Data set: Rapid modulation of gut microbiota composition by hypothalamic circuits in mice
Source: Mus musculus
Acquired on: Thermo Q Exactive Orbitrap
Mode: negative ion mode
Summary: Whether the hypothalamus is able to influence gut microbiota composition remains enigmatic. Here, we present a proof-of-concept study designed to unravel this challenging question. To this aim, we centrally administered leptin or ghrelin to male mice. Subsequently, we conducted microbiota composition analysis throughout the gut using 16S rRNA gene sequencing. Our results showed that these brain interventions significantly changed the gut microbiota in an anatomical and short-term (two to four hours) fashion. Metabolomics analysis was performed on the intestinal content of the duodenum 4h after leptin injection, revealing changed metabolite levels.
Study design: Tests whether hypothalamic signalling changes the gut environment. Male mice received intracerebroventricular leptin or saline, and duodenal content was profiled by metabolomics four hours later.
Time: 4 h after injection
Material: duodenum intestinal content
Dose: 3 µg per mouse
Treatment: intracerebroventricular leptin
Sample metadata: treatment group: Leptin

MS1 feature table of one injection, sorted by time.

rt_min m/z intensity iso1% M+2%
7.50 220.0831 1.9e5 - -
7.50 130.9312 1.8e5 - -
7.50 144.9930 1.3e5 - -
7.50 213.0077 1.2e5 - -
7.50 254.0269 1.1e5 - -
7.50 137.0368 8.3e4 - -
7.50 593.3689 5.8e4 - -
7.50 245.0067 4.3e4 - -
7.56 286.6037 5.6e5 - -
7.56 620.2941 3.0e5 - -
7.56 169.0517 2.7e5 - -
7.56 346.0815 2.7e5 - -
7.56 646.3295 1.9e5 - -
7.56 61.9863 1.6e5 - -
7.56 413.2771 1.2e5 - -
7.56 73.9707 1.0e5 - -
7.56 118.9054 8.8e4 - -
7.56 160.8431 8.6e4 - -
7.56 172.0268 7.7e4 - -
7.56 125.0002 7.6e4 - -
7.56 292.0309 6.5e4 - -
7.56 63.5051 5.6e4 - -
7.56 322.9574 5.2e4 - -
7.56 161.0104 3.3e4 - -
7.61 152.0034 7.0e5 - -
7.61 182.9827 2.4e5 - -
7.61 498.2887 2.4e5 30 -
7.61 91.9906 1.3e5 - -
7.61 84.0096 7.9e4 - -
7.61 187.9426 7.4e4 - -
7.61 126.0209 7.0e4 - -
7.61 306.0157 6.0e4 - -
7.61 706.3143 4.6e4 - -
7.67 68.9958 7.4e5 - -
7.67 136.8644 4.1e5 - -
7.67 82.9723 3.0e5 - -
7.67 87.0094 2.7e5 - -
7.67 155.8753 1.6e5 - -
7.67 72.9932 8.2e4 - -
7.67 157.8729 8.1e4 - -
7.67 232.9316 6.9e4 - -
7.67 114.9913 6.1e4 - -
7.67 182.9243 4.8e4 - -
7.72 90.9813 3.0e5 - -
7.72 295.6093 1.7e5 - -
7.72 127.0162 8.1e4 - -
7.72 766.5424 7.0e4 - -
7.72 96.9611 6.8e4 - -
7.72 168.9821 5.0e4 - -
7.78 599.3205 8.1e5 - -
7.78 174.0178 7.8e5 - -
7.78 175.0125 7.6e5 - -
7.78 315.0390 6.0e5 - -
7.78 174.9642 5.7e5 - -
7.78 281.0513 4.0e5 - -
7.78 254.9510 2.4e5 - -
7.78 690.3193 1.9e5 - -
7.78 101.0254 1.5e5 - -
7.78 279.0358 1.3e5 - -
7.78 142.0520 1.2e5 - -
7.78 183.0053 9.6e4 - -
7.78 138.8613 7.4e4 - -
7.83 266.0879 8.2e5 - -
7.83 243.0622 8.0e5 - -
7.83 87.0094 6.0e5 - -
7.83 71.0139 5.7e5 - -
7.83 304.9649 5.2e5 - -
7.83 208.9863 4.1e5 - -
7.83 276.0359 3.2e5 - -
7.83 113.0257 2.7e5 - -
7.83 338.9263 2.7e5 - -
7.83 336.9290 2.4e5 - -
7.83 467.2992 2.0e5 - -
7.83 321.0464 1.9e5 - -
7.83 256.9490 1.9e5 - -
7.83 234.0081 1.8e5 - -
7.83 166.0157 1.0e5 - -
7.83 197.0130 1.0e5 - -
7.83 154.9997 6.2e4 - -
7.88 182.9862 6.1e5 - -
7.88 571.2894 5.9e5 - -
7.88 207.0516 3.4e5 - -
7.88 227.1407 3.2e5 - -
7.88 253.0314 1.4e5 - -
7.88 273.0202 1.2e5 - -
7.88 126.0321 8.1e4 - -
7.88 109.0420 8.1e4 - -
7.88 127.0050 7.1e4 - -
7.88 187.0985 6.7e4 - -
7.88 193.0363 5.5e4 - -
7.94 204.0307 7.0e5 12 -
7.94 245.9842 3.2e5 - -
7.94 399.2757 1.3e5 - -
7.94 160.0416 7.2e4 - -
7.94 453.3055 4.2e4 - -
7.99 195.0517 7.2e5 - -
7.99 314.2086 5.9e5 - -
7.99 190.9293 3.7e5 - -
7.99 289.6172 3.6e5 - -
7.99 140.9873 3.0e5 - -
